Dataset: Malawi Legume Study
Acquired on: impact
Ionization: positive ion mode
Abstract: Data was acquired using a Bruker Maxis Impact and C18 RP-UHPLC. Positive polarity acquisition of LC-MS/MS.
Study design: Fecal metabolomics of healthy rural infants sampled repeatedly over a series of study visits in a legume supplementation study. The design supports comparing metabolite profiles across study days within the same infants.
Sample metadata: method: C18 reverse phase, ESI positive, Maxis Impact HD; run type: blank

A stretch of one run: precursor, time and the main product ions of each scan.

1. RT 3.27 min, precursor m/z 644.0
ion at 197.0, 4 / ion at 246.9, 5 / ion at 271.0, 4 / ion at 335.0, 4 / ion at 352.0, 5 / ion at 411.2, 4 / ion at 428.9, 4 / ion at 549.4, 6 / ion at 568.4, 5 / ion at 582.0, 5 / ion at 602.0, 13 / ion at 621.0, 4 / ion at 622.0, 5 / ion at 640.9, 5 / ion at 641.0, 21 / ion at 641.5, 5 / ion at 643.9, 6 / ion at 644.0, 100

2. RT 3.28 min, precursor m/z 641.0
ion at 211.1, 19 / ion at 236.9, 26 / ion at 288.0, 22 / ion at 290.4, 30 / ion at 334.9, 21 / ion at 337.1, 20 / ion at 337.5, 25 / ion at 348.1, 26 / ion at 421.4, 23 / ion at 438.4, 20 / ion at 523.6, 30 / ion at 528.3, 24 / ion at 557.0, 24 / ion at 559.0, 25 / ion at 582.0, 26 / ion at 602.0, 66 / ion at 641.0, 100 / ion at 641.3, 24

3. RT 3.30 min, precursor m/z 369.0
ion at 246.9, 12 / ion at 271.9, 12 / ion at 276.5, 15 / ion at 288.5, 11 / ion at 288.5, 16 / ion at 297.5, 23 / ion at 307.5, 16 / ion at 313.9, 12 / ion at 328.5, 52 / ion at 337.5, 15 / ion at 338.5, 58 / ion at 340.0, 13 / ion at 347.5, 42 / ion at 348.5, 100 / ion at 349.0, 14 / ion at 357.5, 36 / ion at 359.0, 19 / ion at 369.3, 11

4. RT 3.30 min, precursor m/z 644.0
ion at 252.2, 9 / ion at 272.1, 6 / ion at 277.9, 6 / ion at 314.2, 7 / ion at 399.0, 8 / ion at 416.9, 10 / ion at 441.0, 7 / ion at 481.9, 9 / ion at 485.8, 6 / ion at 498.6, 7 / ion at 521.9, 12 / ion at 532.5, 7 / ion at 583.9, 7 / ion at 602.0, 14 / ion at 603.0, 6 / ion at 641.0, 16 / ion at 643.9, 10 / ion at 644.0, 100

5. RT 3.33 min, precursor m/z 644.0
ion at 133.1, 5 / ion at 208.1, 6 / ion at 225.0, 6 / ion at 246.9, 5 / ion at 251.0, 6 / ion at 307.0, 6 / ion at 331.0, 9 / ion at 365.0, 6 / ion at 445.7, 5 / ion at 459.5, 7 / ion at 472.3, 5 / ion at 540.0, 5 / ion at 602.0, 14 / ion at 603.1, 5 / ion at 618.9, 5 / ion at 622.0, 6 / ion at 641.0, 20 / ion at 644.0, 100

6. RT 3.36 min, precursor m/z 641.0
ion at 194.9, 11 / ion at 205.0, 14 / ion at 251.1, 12 / ion at 272.6, 12 / ion at 338.5, 11 / ion at 387.1, 15 / ion at 409.0, 13 / ion at 428.9, 13 / ion at 447.1, 12 / ion at 489.0, 13 / ion at 503.5, 13 / ion at 511.0, 13 / ion at 513.9, 11 / ion at 578.9, 13 / ion at 582.0, 14 / ion at 602.0, 52 / ion at 622.0, 14 / ion at 641.0, 100

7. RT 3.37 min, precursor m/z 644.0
ion at 118.1, 6 / ion at 253.0, 5 / ion at 316.8, 8 / ion at 378.0, 5 / ion at 411.8, 5 / ion at 479.0, 5 / ion at 482.9, 7 / ion at 500.5, 5 / ion at 500.9, 5 / ion at 518.0, 6 / ion at 583.0, 5 / ion at 594.6, 7 / ion at 602.0, 11 / ion at 622.0, 7 / ion at 641.0, 8 / ion at 641.5, 8 / ion at 642.0, 6 / ion at 644.0, 100

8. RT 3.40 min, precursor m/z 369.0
ion at 123.1, 11 / ion at 267.5, 12 / ion at 280.5, 12 / ion at 296.5, 17 / ion at 297.5, 30 / ion at 298.0, 13 / ion at 328.5, 20 / ion at 337.5, 17 / ion at 338.5, 23 / ion at 340.5, 12 / ion at 343.9, 12 / ion at 345.9, 14 / ion at 347.5, 12 / ion at 347.5, 31 / ion at 348.5, 100 / ion at 349.0, 27 / ion at 357.5, 92 / ion at 366.5, 12

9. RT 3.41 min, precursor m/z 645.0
ion at 141.1, 28 / ion at 187.1, 33 / ion at 212.0, 33 / ion at 273.1, 52 / ion at 289.6, 31 / ion at 330.2, 36 / ion at 340.2, 28 / ion at 349.4, 30 / ion at 361.8, 30 / ion at 369.9, 40 / ion at 379.9, 38 / ion at 380.3, 40 / ion at 382.0, 31 / ion at 464.9, 33 / ion at 523.6, 40 / ion at 531.2, 37 / ion at 534.5, 40 / ion at 645.0, 100

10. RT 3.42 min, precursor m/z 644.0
ion at 214.9, 3 / ion at 259.8, 4 / ion at 309.2, 4 / ion at 309.9, 3 / ion at 346.9, 5 / ion at 413.4, 4 / ion at 433.2, 6 / ion at 493.8, 3 / ion at 518.0, 4 / ion at 524.8, 5 / ion at 555.1, 4 / ion at 580.4, 3 / ion at 602.0, 13 / ion at 618.2, 3 / ion at 622.0, 5 / ion at 641.0, 11 / ion at 641.0, 9 / ion at 644.0, 100

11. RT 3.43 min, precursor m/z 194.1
ion at 135.0, 42 / ion at 136.1, 8 / ion at 169.4, 8 / ion at 171.0, 7 / ion at 171.0, 4 / ion at 185.6, 8 / ion at 190.6, 7 / ion at 191.0, 5 / ion at 194.1, 100

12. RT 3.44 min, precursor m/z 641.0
ion at 136.1, 18 / ion at 254.9, 17 / ion at 308.0, 19 / ion at 341.0, 21 / ion at 380.9, 21 / ion at 417.0, 18 / ion at 421.4, 16 / ion at 460.9, 18 / ion at 494.6, 15 / ion at 544.4, 16 / ion at 562.0, 21 / ion at 587.0, 18 / ion at 602.0, 37 / ion at 605.7, 16 / ion at 619.4, 16 / ion at 623.0, 18 / ion at 638.9, 17 / ion at 641.0, 100

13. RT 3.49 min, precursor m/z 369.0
ion at 247.9, 13 / ion at 255.5, 12 / ion at 290.2, 11 / ion at 297.5, 27 / ion at 302.5, 11 / ion at 307.5, 13 / ion at 312.0, 11 / ion at 327.5, 12 / ion at 328.5, 20 / ion at 328.9, 12 / ion at 329.5, 12 / ion at 337.5, 19 / ion at 338.5, 30 / ion at 347.5, 23 / ion at 348.5, 100 / ion at 348.7, 11 / ion at 357.5, 38 / ion at 369.2, 14

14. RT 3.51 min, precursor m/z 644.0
ion at 86.1, 5 / ion at 120.1, 3 / ion at 248.9, 3 / ion at 491.9, 3 / ion at 518.0, 4 / ion at 535.1, 3 / ion at 582.0, 4 / ion at 584.8, 3 / ion at 588.9, 3 / ion at 602.0, 6 / ion at 603.0, 3 / ion at 622.0, 3 / ion at 641.0, 3 / ion at 641.0, 20 / ion at 641.5, 5 / ion at 643.7, 3 / ion at 644.0, 100 / ion at 644.1, 3

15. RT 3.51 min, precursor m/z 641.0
ion at 221.0, 23 / ion at 241.9, 17 / ion at 264.8, 21 / ion at 321.1, 17 / ion at 326.6, 25 / ion at 343.0, 21 / ion at 344.9, 17 / ion at 365.7, 16 / ion at 446.0, 18 / ion at 475.7, 21 / ion at 501.7, 19 / ion at 513.7, 19 / ion at 546.4, 22 / ion at 572.3, 19 / ion at 601.9, 17 / ion at 602.0, 59 / ion at 612.5, 17 / ion at 641.0, 100

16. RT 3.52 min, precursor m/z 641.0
ion at 87.1, 53 / ion at 250.9, 56 / ion at 265.9, 47 / ion at 289.5, 53 / ion at 293.9, 58 / ion at 406.0, 51 / ion at 438.5, 73 / ion at 496.1, 53 / ion at 527.5, 76 / ion at 575.2, 51 / ion at 602.0, 64 / ion at 602.0, 95 / ion at 603.0, 56 / ion at 603.0, 75 / ion at 622.0, 73 / ion at 631.4, 51 / ion at 638.3, 49 / ion at 641.0, 100

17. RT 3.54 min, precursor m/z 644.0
ion at 189.0, 3 / ion at 250.6, 4 / ion at 285.0, 3 / ion at 289.9, 3 / ion at 366.1, 3 / ion at 375.9, 3 / ion at 383.2, 3 / ion at 438.3, 4 / ion at 460.0, 3 / ion at 538.0, 4 / ion at 607.0, 4 / ion at 617.5, 3 / ion at 618.9, 4 / ion at 622.0, 5 / ion at 635.3, 3 / ion at 641.0, 14 / ion at 642.4, 5 / ion at 644.0, 100

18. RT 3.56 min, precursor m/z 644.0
ion at 91.1, 6 / ion at 276.9, 5 / ion at 298.2, 6 / ion at 319.2, 5 / ion at 352.0, 5 / ion at 406.5, 5 / ion at 511.3, 6 / ion at 531.4, 8 / ion at 543.2, 7 / ion at 548.1, 5 / ion at 548.4, 6 / ion at 549.9, 7 / ion at 560.9, 6 / ion at 601.6, 5 / ion at 602.0, 7 / ion at 641.0, 19 / ion at 641.5, 7 / ion at 644.0, 100

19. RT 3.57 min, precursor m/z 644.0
ion at 227.9, 8 / ion at 307.5, 10 / ion at 311.9, 7 / ion at 357.5, 8 / ion at 380.9, 8 / ion at 412.4, 9 / ion at 434.1, 9 / ion at 436.9, 8 / ion at 456.0, 7 / ion at 500.4, 7 / ion at 562.0, 8 / ion at 573.8, 9 / ion at 602.0, 10 / ion at 605.4, 7 / ion at 622.0, 8 / ion at 641.0, 17 / ion at 641.2, 7 / ion at 644.0, 100

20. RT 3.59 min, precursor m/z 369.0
ion at 101.0, 11 / ion at 117.1, 10 / ion at 204.9, 9 / ion at 229.9, 13 / ion at 270.9, 12 / ion at 285.5, 11 / ion at 306.5, 10 / ion at 326.1, 10 / ion at 327.5, 14 / ion at 338.5, 22 / ion at 340.0, 9 / ion at 341.1, 9 / ion at 347.5, 10 / ion at 347.5, 15 / ion at 348.0, 16 / ion at 348.5, 100 / ion at 350.0, 13 / ion at 357.5, 17

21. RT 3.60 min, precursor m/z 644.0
ion at 134.0, 6 / ion at 166.0, 5 / ion at 287.5, 5 / ion at 335.2, 5 / ion at 397.0, 5 / ion at 409.1, 7 / ion at 459.5, 7 / ion at 477.9, 5 / ion at 484.9, 5 / ion at 498.0, 5 / ion at 509.4, 7 / ion at 603.0, 9 / ion at 635.0, 5 / ion at 641.0, 26 / ion at 641.5, 5 / ion at 643.7, 11 / ion at 644.0, 8 / ion at 644.0, 100

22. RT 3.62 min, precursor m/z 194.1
ion at 99.0, 7 / ion at 112.3, 11 / ion at 129.1, 7 / ion at 132.1, 6 / ion at 135.0, 24 / ion at 136.1, 6 / ion at 140.4, 9 / ion at 145.0, 6 / ion at 151.9, 7 / ion at 152.9, 6 / ion at 168.0, 8 / ion at 194.1, 10 / ion at 194.1, 100

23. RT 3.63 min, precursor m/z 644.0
ion at 246.9, 3 / ion at 297.0, 3 / ion at 328.0, 9 / ion at 336.0, 4 / ion at 355.9, 3 / ion at 384.9, 4 / ion at 398.0, 3 / ion at 442.5, 3 / ion at 464.5, 3 / ion at 500.2, 4 / ion at 523.0, 4 / ion at 602.0, 5 / ion at 603.0, 4 / ion at 633.6, 4 / ion at 641.0, 17 / ion at 641.5, 8 / ion at 644.0, 100 / ion at 644.4, 4

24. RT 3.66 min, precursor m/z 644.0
ion at 290.0, 3 / ion at 317.5, 5 / ion at 355.6, 4 / ion at 466.6, 3 / ion at 505.1, 4 / ion at 509.0, 3 / ion at 509.5, 3 / ion at 515.4, 3 / ion at 561.1, 5 / ion at 566.4, 3 / ion at 588.0, 3 / ion at 597.5, 3 / ion at 622.0, 3 / ion at 640.9, 4 / ion at 641.0, 10 / ion at 641.1, 3 / ion at 641.5, 15 / ion at 644.0, 100

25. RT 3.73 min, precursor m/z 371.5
ion at 247.9, 13 / ion at 268.5, 11 / ion at 276.5, 19 / ion at 297.5, 28 / ion at 307.5, 16 / ion at 308.5, 16 / ion at 328.5, 13 / ion at 337.5, 39 / ion at 338.5, 75 / ion at 339.0, 14 / ion at 339.5, 11 / ion at 347.5, 45 / ion at 348.5, 12 / ion at 348.5, 93 / ion at 349.0, 23 / ion at 357.5, 100 / ion at 358.0, 12 / ion at 360.0, 12

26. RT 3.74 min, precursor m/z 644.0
ion at 254.9, 3 / ion at 257.6, 2 / ion at 291.9, 3 / ion at 305.2, 2 / ion at 312.0, 3 / ion at 317.5, 3 / ion at 354.0, 3 / ion at 539.7, 3 / ion at 555.7, 3 / ion at 565.4, 3 / ion at 581.8, 3 / ion at 602.0, 13 / ion at 607.3, 2 / ion at 617.5, 3 / ion at 638.6, 3 / ion at 641.0, 24 / ion at 641.5, 3 / ion at 644.0, 100

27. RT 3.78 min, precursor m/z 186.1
ion at 96.9, 11 / ion at 99.0, 11 / ion at 99.1, 7 / ion at 117.0, 12 / ion at 120.0, 9 / ion at 127.1, 17 / ion at 145.0, 7 / ion at 145.1, 27 / ion at 163.0, 15 / ion at 163.1, 9 / ion at 163.1, 100 / ion at 163.9, 9 / ion at 173.6, 11 / ion at 175.9, 7 / ion at 181.1, 32 / ion at 182.1, 7 / ion at 183.0, 8 / ion at 186.1, 34

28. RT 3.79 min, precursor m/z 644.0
ion at 206.9, 9 / ion at 214.0, 6 / ion at 230.5, 6 / ion at 270.7, 7 / ion at 302.8, 7 / ion at 330.0, 6 / ion at 332.9, 6 / ion at 431.2, 6 / ion at 497.0, 8 / ion at 531.0, 6 / ion at 552.6, 6 / ion at 598.0, 6 / ion at 599.1, 10 / ion at 602.0, 7 / ion at 641.0, 8 / ion at 641.0, 14 / ion at 642.0, 6 / ion at 644.0, 100

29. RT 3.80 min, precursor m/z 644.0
ion at 93.1, 3 / ion at 178.9, 4 / ion at 185.1, 4 / ion at 217.0, 3 / ion at 313.2, 3 / ion at 337.0, 3 / ion at 338.5, 4 / ion at 346.0, 3 / ion at 380.9, 3 / ion at 458.8, 3 / ion at 499.8, 3 / ion at 501.6, 3 / ion at 602.0, 5 / ion at 610.8, 3 / ion at 641.0, 5 / ion at 641.5, 11 / ion at 644.0, 100 / ion at 644.1, 3

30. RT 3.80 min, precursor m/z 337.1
ion at 171.1, 9 / ion at 188.9, 7 / ion at 222.1, 10 / ion at 225.0, 7 / ion at 236.1, 8 / ion at 262.9, 7 / ion at 265.0, 7 / ion at 265.5, 9 / ion at 271.1, 6 / ion at 288.0, 7 / ion at 294.6, 6 / ion at 303.0, 8 / ion at 314.2, 6 / ion at 315.1, 8 / ion at 331.2, 7 / ion at 333.7, 8 / ion at 336.8, 8 / ion at 337.1, 100

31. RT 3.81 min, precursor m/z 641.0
ion at 147.1, 26 / ion at 242.9, 21 / ion at 339.0, 21 / ion at 366.1, 22 / ion at 413.1, 21 / ion at 421.9, 24 / ion at 456.0, 21 / ion at 467.0, 21 / ion at 478.0, 31 / ion at 485.5, 28 / ion at 529.1, 24 / ion at 554.9, 23 / ion at 580.0, 27 / ion at 602.0, 25 / ion at 602.0, 66 / ion at 629.8, 22 / ion at 638.7, 22 / ion at 641.0, 100

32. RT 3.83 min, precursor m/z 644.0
ion at 245.0, 2 / ion at 247.1, 2 / ion at 311.1, 2 / ion at 333.9, 4 / ion at 373.8, 2 / ion at 455.7, 3 / ion at 464.6, 3 / ion at 468.1, 3 / ion at 523.4, 3 / ion at 532.3, 3 / ion at 552.6, 2 / ion at 596.9, 4 / ion at 602.0, 7 / ion at 622.0, 5 / ion at 640.9, 3 / ion at 641.0, 11 / ion at 641.5, 3 / ion at 644.0, 100

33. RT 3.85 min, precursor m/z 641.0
ion at 143.1, 26 / ion at 217.0, 23 / ion at 292.5, 28 / ion at 328.9, 28 / ion at 332.9, 27 / ion at 336.9, 28 / ion at 360.5, 25 / ion at 389.0, 26 / ion at 506.1, 26 / ion at 526.0, 28 / ion at 574.5, 26 / ion at 579.0, 24 / ion at 587.0, 24 / ion at 602.0, 36 / ion at 619.8, 32 / ion at 622.0, 28 / ion at 641.0, 100 / ion at 641.2, 37

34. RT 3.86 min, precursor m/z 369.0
ion at 245.9, 12 / ion at 297.5, 18 / ion at 327.5, 17 / ion at 328.5, 23 / ion at 329.0, 12 / ion at 337.5, 39 / ion at 338.5, 53 / ion at 339.0, 12 / ion at 339.5, 18 / ion at 347.5, 22 / ion at 348.5, 100 / ion at 348.7, 17 / ion at 349.0, 26 / ion at 357.5, 67 / ion at 358.0, 25 / ion at 360.0, 17 / ion at 366.5, 16 / ion at 369.4, 16

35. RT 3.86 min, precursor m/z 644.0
ion at 90.1, 5 / ion at 300.9, 5 / ion at 320.1, 5 / ion at 335.9, 5 / ion at 341.5, 5 / ion at 472.1, 5 / ion at 491.3, 6 / ion at 541.5, 5 / ion at 546.4, 6 / ion at 571.0, 11 / ion at 575.9, 9 / ion at 578.9, 6 / ion at 602.0, 7 / ion at 641.0, 7 / ion at 641.0, 6 / ion at 641.5, 6 / ion at 644.0, 9 / ion at 644.0, 100

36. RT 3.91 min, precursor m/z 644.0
ion at 248.0, 4 / ion at 265.9, 4 / ion at 319.2, 4 / ion at 330.9, 6 / ion at 344.8, 6 / ion at 390.0, 5 / ion at 409.9, 6 / ion at 415.0, 5 / ion at 431.8, 5 / ion at 522.5, 5 / ion at 566.8, 4 / ion at 594.4, 5 / ion at 602.0, 15 / ion at 607.7, 5 / ion at 622.0, 5 / ion at 641.0, 9 / ion at 643.9, 5 / ion at 644.0, 100

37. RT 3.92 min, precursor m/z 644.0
ion at 245.1, 13 / ion at 288.5, 11 / ion at 313.9, 10 / ion at 368.0, 8 / ion at 376.0, 9 / ion at 382.4, 12 / ion at 411.7, 8 / ion at 445.0, 8 / ion at 450.8, 8 / ion at 481.1, 8 / ion at 524.1, 8 / ion at 542.9, 8 / ion at 602.0, 21 / ion at 622.0, 11 / ion at 637.0, 11 / ion at 641.0, 27 / ion at 644.0, 100 / ion at 644.3, 10

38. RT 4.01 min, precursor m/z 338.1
ion at 83.1, 39 / ion at 135.1, 38 / ion at 166.0, 28 / ion at 181.0, 37 / ion at 189.0, 36 / ion at 234.9, 29 / ion at 235.0, 37 / ion at 268.1, 28 / ion at 277.9, 36 / ion at 297.0, 29 / ion at 301.9, 41 / ion at 307.1, 38 / ion at 310.4, 30 / ion at 324.0, 36 / ion at 324.4, 33 / ion at 331.2, 64 / ion at 332.9, 28 / ion at 338.1, 100

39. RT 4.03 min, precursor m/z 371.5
ion at 243.9, 16 / ion at 276.5, 12 / ion at 288.7, 12 / ion at 297.5, 35 / ion at 298.0, 16 / ion at 306.5, 20 / ion at 307.5, 26 / ion at 317.5, 25 / ion at 328.5, 12 / ion at 337.5, 15 / ion at 338.0, 17 / ion at 338.5, 46 / ion at 347.5, 14 / ion at 348.0, 22 / ion at 348.5, 79 / ion at 349.5, 13 / ion at 350.0, 12 / ion at 357.5, 100

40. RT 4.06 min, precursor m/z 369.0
ion at 157.5, 10 / ion at 199.0, 12 / ion at 285.5, 11 / ion at 287.0, 10 / ion at 288.5, 15 / ion at 290.9, 11 / ion at 297.5, 27 / ion at 307.5, 13 / ion at 312.0, 10 / ion at 337.5, 13 / ion at 338.5, 30 / ion at 338.7, 13 / ion at 341.3, 11 / ion at 345.2, 10 / ion at 347.5, 16 / ion at 348.5, 100 / ion at 356.0, 10 / ion at 357.5, 79

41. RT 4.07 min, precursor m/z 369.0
ion at 124.4, 13 / ion at 180.9, 11 / ion at 229.9, 15 / ion at 247.9, 14 / ion at 297.5, 21 / ion at 298.5, 13 / ion at 308.5, 11 / ion at 316.5, 15 / ion at 328.2, 12 / ion at 328.5, 21 / ion at 337.5, 15 / ion at 338.5, 27 / ion at 339.0, 15 / ion at 347.5, 13 / ion at 348.5, 100 / ion at 349.0, 24 / ion at 357.5, 46 / ion at 367.3, 11

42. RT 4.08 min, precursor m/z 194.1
ion at 116.6, 8 / ion at 133.1, 10 / ion at 135.0, 23 / ion at 139.0, 8 / ion at 155.0, 10 / ion at 157.0, 8 / ion at 164.0, 8 / ion at 165.0, 8 / ion at 170.0, 7 / ion at 170.3, 9 / ion at 170.9, 8 / ion at 171.0, 9 / ion at 180.1, 8 / ion at 181.1, 8 / ion at 189.0, 9 / ion at 194.1, 8 / ion at 194.1, 100

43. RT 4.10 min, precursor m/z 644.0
ion at 185.9, 5 / ion at 199.2, 6 / ion at 230.0, 5 / ion at 248.0, 5 / ion at 336.9, 6 / ion at 350.0, 5 / ion at 360.0, 6 / ion at 408.2, 6 / ion at 421.4, 7 / ion at 432.9, 6 / ion at 433.2, 6 / ion at 511.0, 5 / ion at 602.0, 6 / ion at 603.0, 8 / ion at 641.0, 21 / ion at 641.9, 6 / ion at 642.0, 6 / ion at 644.0, 100

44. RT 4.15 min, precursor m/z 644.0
ion at 233.8, 15 / ion at 237.1, 6 / ion at 250.9, 7 / ion at 252.9, 7 / ion at 262.6, 6 / ion at 307.5, 6 / ion at 337.5, 6 / ion at 422.4, 7 / ion at 559.2, 7 / ion at 602.0, 11 / ion at 602.8, 7 / ion at 603.0, 7 / ion at 641.0, 6 / ion at 641.0, 16 / ion at 641.5, 13 / ion at 641.7, 7 / ion at 643.9, 12 / ion at 644.0, 100

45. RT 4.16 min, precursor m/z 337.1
ion at 207.9, 9 / ion at 229.0, 5 / ion at 250.6, 8 / ion at 251.0, 8 / ion at 276.1, 8 / ion at 286.0, 9 / ion at 289.9, 5 / ion at 291.0, 8 / ion at 294.9, 7 / ion at 295.1, 7 / ion at 295.9, 6 / ion at 300.7, 8 / ion at 315.0, 5 / ion at 327.9, 6 / ion at 335.2, 6 / ion at 337.1, 30 / ion at 337.1, 100 / ion at 337.2, 10

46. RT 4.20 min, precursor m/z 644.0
ion at 223.0, 9 / ion at 227.0, 11 / ion at 230.0, 9 / ion at 254.9, 10 / ion at 264.6, 11 / ion at 267.0, 9 / ion at 302.2, 8 / ion at 333.1, 8 / ion at 504.6, 9 / ion at 537.4, 8 / ion at 538.6, 9 / ion at 556.0, 11 / ion at 562.0, 9 / ion at 602.0, 11 / ion at 639.0, 9 / ion at 641.0, 31 / ion at 642.0, 9 / ion at 644.0, 100

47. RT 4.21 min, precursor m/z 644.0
ion at 88.0, 6 / ion at 188.1, 5 / ion at 246.9, 5 / ion at 277.8, 6 / ion at 284.6, 6 / ion at 304.9, 5 / ion at 346.9, 5 / ion at 395.0, 5 / ion at 453.0, 5 / ion at 455.6, 5 / ion at 519.1, 5 / ion at 527.2, 5 / ion at 545.7, 6 / ion at 593.9, 7 / ion at 602.0, 11 / ion at 604.0, 5 / ion at 641.0, 18 / ion at 644.0, 100

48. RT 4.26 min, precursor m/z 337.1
ion at 125.0, 12 / ion at 155.0, 9 / ion at 177.0, 10 / ion at 194.0, 6 / ion at 209.2, 7 / ion at 210.5, 9 / ion at 235.0, 6 / ion at 262.9, 7 / ion at 271.9, 6 / ion at 276.0, 7 / ion at 280.9, 7 / ion at 290.9, 8 / ion at 297.0, 8 / ion at 313.9, 6 / ion at 331.2, 12 / ion at 337.0, 9 / ion at 337.0, 7 / ion at 337.1, 100

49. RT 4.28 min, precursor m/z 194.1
ion at 109.1, 6 / ion at 132.0, 5 / ion at 134.0, 7 / ion at 135.0, 36 / ion at 137.3, 7 / ion at 148.5, 9 / ion at 171.0, 7 / ion at 171.0, 4 / ion at 181.0, 5 / ion at 194.1, 100

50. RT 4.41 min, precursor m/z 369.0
ion at 247.9, 17 / ion at 275.5, 11 / ion at 287.0, 13 / ion at 297.5, 25 / ion at 307.5, 18 / ion at 308.5, 12 / ion at 317.5, 14 / ion at 323.8, 12 / ion at 327.5, 13 / ion at 328.5, 17 / ion at 337.5, 38 / ion at 338.5, 58 / ion at 347.5, 27 / ion at 348.5, 83 / ion at 349.0, 26 / ion at 357.5, 100 / ion at 369.0, 12 / ion at 369.4, 14

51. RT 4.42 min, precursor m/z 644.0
ion at 144.9, 7 / ion at 147.1, 7 / ion at 217.0, 7 / ion at 231.0, 6 / ion at 321.5, 6 / ion at 335.0, 8 / ion at 343.2, 6 / ion at 456.0, 10 / ion at 529.0, 9 / ion at 557.6, 7 / ion at 562.8, 8 / ion at 564.0, 11 / ion at 578.9, 6 / ion at 585.4, 8 / ion at 602.0, 11 / ion at 641.0, 14 / ion at 644.0, 11 / ion at 644.0, 100

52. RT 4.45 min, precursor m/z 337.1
ion at 137.0, 9 / ion at 141.0, 6 / ion at 183.0, 6 / ion at 205.0, 7 / ion at 213.0, 7 / ion at 259.1, 7 / ion at 266.9, 8 / ion at 291.2, 9 / ion at 294.9, 10 / ion at 313.2, 6 / ion at 315.2, 6 / ion at 317.5, 6 / ion at 320.6, 6 / ion at 322.6, 10 / ion at 328.8, 6 / ion at 337.0, 11 / ion at 337.1, 100 / ion at 337.2, 10

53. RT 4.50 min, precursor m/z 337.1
ion at 181.1, 10 / ion at 201.0, 11 / ion at 235.2, 8 / ion at 254.9, 10 / ion at 257.0, 10 / ion at 275.9, 7 / ion at 297.2, 7 / ion at 302.5, 10 / ion at 302.9, 8 / ion at 304.2, 7 / ion at 309.4, 7 / ion at 310.9, 11 / ion at 313.2, 11 / ion at 315.6, 11 / ion at 318.2, 7 / ion at 321.3, 7 / ion at 337.1, 100 / ion at 337.2, 10

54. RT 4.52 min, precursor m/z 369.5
ion at 139.0, 11 / ion at 161.0, 13 / ion at 247.9, 22 / ion at 276.5, 17 / ion at 288.5, 17 / ion at 298.5, 11 / ion at 317.5, 20 / ion at 318.5, 15 / ion at 328.5, 17 / ion at 328.5, 25 / ion at 337.5, 15 / ion at 338.3, 11 / ion at 338.5, 32 / ion at 347.5, 40 / ion at 348.5, 100 / ion at 348.7, 19 / ion at 349.0, 14 / ion at 357.5, 64

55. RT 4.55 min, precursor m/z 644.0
ion at 183.0, 11 / ion at 263.9, 7 / ion at 363.1, 7 / ion at 385.1, 10 / ion at 394.0, 7 / ion at 397.2, 10 / ion at 397.9, 7 / ion at 434.0, 7 / ion at 456.3, 10 / ion at 495.0, 9 / ion at 500.0, 9 / ion at 512.8, 12 / ion at 583.0, 10 / ion at 597.0, 9 / ion at 602.0, 8 / ion at 641.0, 10 / ion at 643.9, 9 / ion at 644.0, 100

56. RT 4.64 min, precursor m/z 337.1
ion at 158.7, 5 / ion at 163.0, 6 / ion at 206.0, 6 / ion at 216.6, 6 / ion at 225.0, 5 / ion at 225.9, 5 / ion at 250.5, 6 / ion at 250.9, 5 / ion at 257.9, 6 / ion at 261.1, 6 / ion at 272.0, 5 / ion at 281.9, 7 / ion at 285.1, 7 / ion at 294.3, 6 / ion at 313.2, 7 / ion at 322.9, 5 / ion at 331.2, 12 / ion at 337.1, 100

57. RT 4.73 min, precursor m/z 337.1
ion at 134.9, 9 / ion at 162.9, 7 / ion at 165.0, 8 / ion at 175.0, 6 / ion at 177.1, 7 / ion at 198.9, 5 / ion at 220.0, 6 / ion at 225.1, 5 / ion at 229.2, 5 / ion at 232.9, 6 / ion at 263.7, 5 / ion at 293.1, 6 / ion at 299.9, 5 / ion at 322.9, 10 / ion at 330.9, 8 / ion at 335.0, 6 / ion at 337.1, 100 / ion at 337.3, 8

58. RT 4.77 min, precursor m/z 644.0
ion at 89.1, 7 / ion at 221.1, 8 / ion at 249.1, 8 / ion at 281.1, 9 / ion at 371.1, 7 / ion at 385.9, 7 / ion at 412.9, 7 / ion at 445.1, 7 / ion at 506.1, 7 / ion at 566.0, 7 / ion at 569.4, 7 / ion at 587.2, 9 / ion at 601.0, 6 / ion at 603.0, 6 / ion at 635.8, 7 / ion at 641.0, 14 / ion at 643.9, 11 / ion at 644.0, 100

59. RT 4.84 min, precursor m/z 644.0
ion at 133.1, 9 / ion at 241.4, 12 / ion at 307.5, 9 / ion at 309.0, 9 / ion at 345.1, 9 / ion at 415.5, 8 / ion at 430.8, 10 / ion at 507.5, 10 / ion at 560.8, 10 / ion at 580.0, 10 / ion at 598.0, 10 / ion at 602.1, 9 / ion at 603.1, 10 / ion at 624.5, 9 / ion at 630.1, 10 / ion at 641.8, 10 / ion at 643.9, 10 / ion at 644.0, 100

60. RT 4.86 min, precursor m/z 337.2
ion at 127.1, 8 / ion at 137.0, 11 / ion at 178.0, 8 / ion at 230.0, 6 / ion at 241.2, 7 / ion at 249.2, 8 / ion at 252.5, 6 / ion at 271.2, 10 / ion at 277.1, 6 / ion at 285.1, 7 / ion at 293.9, 8 / ion at 294.9, 12 / ion at 300.0, 6 / ion at 312.8, 7 / ion at 320.1, 9 / ion at 331.1, 9 / ion at 337.1, 100 / ion at 337.2, 7

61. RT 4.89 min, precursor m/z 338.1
ion at 120.1, 24 / ion at 132.9, 23 / ion at 150.1, 28 / ion at 155.1, 20 / ion at 157.0, 21 / ion at 192.9, 28 / ion at 197.1, 25 / ion at 208.9, 22 / ion at 211.0, 27 / ion at 233.0, 43 / ion at 261.0, 21 / ion at 269.0, 31 / ion at 271.1, 33 / ion at 278.0, 39 / ion at 285.9, 25 / ion at 307.2, 22 / ion at 338.1, 33 / ion at 338.1, 100

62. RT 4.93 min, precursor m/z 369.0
ion at 85.0, 9 / ion at 107.0, 8 / ion at 213.2, 8 / ion at 288.0, 10 / ion at 297.5, 14 / ion at 307.5, 8 / ion at 315.9, 8 / ion at 327.5, 11 / ion at 328.5, 11 / ion at 337.5, 8 / ion at 338.5, 54 / ion at 347.5, 10 / ion at 348.5, 70 / ion at 357.5, 100 / ion at 358.0, 11 / ion at 360.5, 14 / ion at 366.5, 9 / ion at 366.9, 8

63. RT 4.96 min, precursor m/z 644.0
ion at 84.1, 8 / ion at 100.0, 8 / ion at 240.9, 8 / ion at 257.9, 7 / ion at 319.5, 7 / ion at 324.4, 11 / ion at 440.9, 8 / ion at 443.2, 8 / ion at 498.9, 8 / ion at 520.0, 7 / ion at 540.9, 9 / ion at 568.4, 7 / ion at 574.3, 9 / ion at 596.3, 8 / ion at 603.0, 8 / ion at 622.0, 11 / ion at 641.0, 7 / ion at 644.0, 100

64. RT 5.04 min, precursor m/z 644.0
ion at 136.9, 9 / ion at 194.1, 8 / ion at 215.9, 12 / ion at 265.5, 10 / ion at 290.9, 8 / ion at 310.9, 10 / ion at 321.5, 10 / ion at 452.0, 10 / ion at 474.2, 8 / ion at 515.0, 10 / ion at 549.0, 9 / ion at 583.8, 10 / ion at 597.0, 12 / ion at 626.0, 9 / ion at 641.0, 24 / ion at 641.5, 8 / ion at 642.0, 9 / ion at 644.0, 100

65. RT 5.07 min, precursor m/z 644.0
ion at 154.0, 7 / ion at 169.1, 6 / ion at 180.0, 6 / ion at 191.0, 13 / ion at 288.9, 8 / ion at 327.6, 7 / ion at 344.9, 7 / ion at 361.2, 6 / ion at 397.1, 10 / ion at 420.9, 9 / ion at 450.7, 8 / ion at 547.0, 8 / ion at 583.1, 7 / ion at 600.5, 8 / ion at 641.0, 16 / ion at 641.8, 7 / ion at 642.0, 6 / ion at 644.0, 100

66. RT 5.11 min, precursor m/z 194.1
ion at 107.1, 4 / ion at 134.1, 6 / ion at 135.0, 11 / ion at 136.1, 7 / ion at 149.1, 4 / ion at 158.0, 6 / ion at 162.0, 8 / ion at 162.5, 7 / ion at 167.1, 8 / ion at 171.0, 14 / ion at 171.0, 10 / ion at 184.1, 11 / ion at 186.5, 7 / ion at 189.0, 6 / ion at 194.0, 5 / ion at 194.1, 100 / ion at 194.5, 6

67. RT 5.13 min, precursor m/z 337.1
ion at 85.1, 7 / ion at 107.1, 10 / ion at 119.0, 6 / ion at 131.5, 9 / ion at 141.0, 6 / ion at 157.0, 7 / ion at 162.0, 8 / ion at 177.0, 11 / ion at 180.9, 7 / ion at 195.1, 6 / ion at 216.9, 7 / ion at 228.5, 7 / ion at 233.0, 7 / ion at 264.9, 9 / ion at 289.1, 6 / ion at 331.2, 8 / ion at 337.1, 100 / ion at 337.2, 7

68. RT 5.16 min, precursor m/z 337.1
ion at 85.1, 8 / ion at 100.0, 11 / ion at 171.0, 9 / ion at 172.1, 7 / ion at 186.0, 6 / ion at 195.5, 9 / ion at 246.1, 6 / ion at 250.9, 8 / ion at 258.9, 12 / ion at 260.9, 7 / ion at 260.9, 8 / ion at 278.0, 6 / ion at 279.2, 6 / ion at 293.1, 7 / ion at 293.3, 9 / ion at 331.9, 6 / ion at 332.6, 6 / ion at 337.1, 100

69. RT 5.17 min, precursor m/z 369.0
ion at 189.2, 12 / ion at 285.5, 10 / ion at 288.5, 15 / ion at 297.5, 21 / ion at 307.5, 17 / ion at 308.5, 13 / ion at 316.5, 23 / ion at 337.5, 12 / ion at 338.5, 15 / ion at 339.0, 12 / ion at 347.5, 50 / ion at 348.0, 12 / ion at 348.5, 100 / ion at 349.0, 20 / ion at 353.4, 10 / ion at 357.5, 37 / ion at 358.0, 17 / ion at 360.0, 18

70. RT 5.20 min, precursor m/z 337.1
ion at 128.1, 7 / ion at 193.0, 5 / ion at 224.1, 5 / ion at 232.9, 9 / ion at 234.1, 8 / ion at 263.5, 6 / ion at 265.0, 5 / ion at 291.9, 8 / ion at 295.0, 7 / ion at 297.2, 5 / ion at 304.1, 12 / ion at 316.9, 5 / ion at 331.2, 15 / ion at 335.2, 5 / ion at 337.0, 5 / ion at 337.1, 100 / ion at 337.2, 11 / ion at 337.2, 8

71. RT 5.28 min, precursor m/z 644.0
ion at 208.0, 12 / ion at 212.9, 8 / ion at 341.2, 7 / ion at 369.3, 8 / ion at 502.1, 13 / ion at 505.5, 11 / ion at 507.7, 11 / ion at 531.1, 8 / ion at 556.0, 11 / ion at 586.9, 8 / ion at 595.5, 8 / ion at 601.9, 8 / ion at 602.0, 7 / ion at 602.6, 7 / ion at 613.8, 8 / ion at 622.1, 9 / ion at 643.9, 9 / ion at 644.0, 100

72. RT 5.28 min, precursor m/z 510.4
ion at 103.0, 9 / ion at 109.1, 11 / ion at 142.0, 100 / ion at 147.1, 12 / ion at 159.1, 13 / ion at 291.0, 9 / ion at 306.0, 14 / ion at 339.6, 9 / ion at 339.7, 12 / ion at 351.0, 10 / ion at 369.4, 13 / ion at 370.4, 14 / ion at 372.0, 10 / ion at 391.2, 12 / ion at 477.0, 10 / ion at 479.6, 10 / ion at 487.7, 9 / ion at 510.4, 12

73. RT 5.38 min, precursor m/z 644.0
ion at 121.0, 7 / ion at 227.1, 7 / ion at 243.3, 8 / ion at 243.4, 7 / ion at 252.0, 7 / ion at 271.2, 7 / ion at 273.1, 7 / ion at 279.0, 9 / ion at 289.9, 8 / ion at 335.9, 7 / ion at 400.4, 7 / ion at 443.7, 9 / ion at 496.2, 7 / ion at 524.3, 7 / ion at 547.9, 7 / ion at 564.0, 8 / ion at 595.9, 9 / ion at 644.0, 100

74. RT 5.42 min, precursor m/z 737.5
ion at 184.1, 6 / ion at 193.0, 3 / ion at 255.0, 3 / ion at 290.7, 4 / ion at 375.2, 4 / ion at 382.0, 3 / ion at 382.8, 4 / ion at 418.1, 3 / ion at 534.3, 3 / ion at 594.3, 3 / ion at 673.1, 3 / ion at 696.8, 4 / ion at 698.1, 2 / ion at 705.1, 3 / ion at 734.6, 5 / ion at 737.4, 4 / ion at 737.5, 100 / ion at 737.6, 3
